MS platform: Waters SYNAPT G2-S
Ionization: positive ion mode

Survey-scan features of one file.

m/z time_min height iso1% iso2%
330.228 3.08 5.4e2 - -
413.214 3.08 4.9e2 - -
193.159 3.08 3.5e2 - -
245.154 3.08 3.3e2 - -
864.898 3.09 4.8e3 88 -
591.003 3.09 3.9e3 95 -
885.998 3.09 2.0e3 136 -
103.054 3.09 1.1e3 - -
302.196 3.09 8.7e2 - -
161.097 3.09 3.0e2 - -
667.296 3.11 1.9e3 25 -
690.335 3.11 8.2e2 - -
181.086 3.11 5.0e2 - -
767.899 3.13 5.6e2 83 -
255.066 3.13 4.3e2 - -
451.223 3.13 2.8e2 - -
255.134 3.15 2.5e3 - -
192.102 3.15 2.3e3 - -
319.126 3.15 1.9e3 - -
237.123 3.15 1.9e3 - -
279.134 3.15 1.1e3 - -
204.102 3.15 6.1e2 - -
711.121 3.15 5.4e2 - -
947.828 3.15 4.4e2 - -
224.128 3.15 3.6e2 - -
205.087 3.15 3.3e2 - -
133.103 3.15 2.7e2 - -
226.144 3.16 2.1e3 - -
189.054 3.16 8.7e2 - -
151.112 3.16 7.6e2 - -
947.497 3.16 5.5e2 - -
105.070 3.16 5.4e2 - -
710.626 3.16 3.5e2 - -
267.102 3.18 4.7e3 - -
365.102 3.18 4.1e3 - -
133.065 3.18 4.0e3 - -
339.122 3.18 2.3e3 21 -
255.101 3.18 2.3e3 - -
147.044 3.18 2.2e3 - -
859.240 3.18 1.9e3 - -
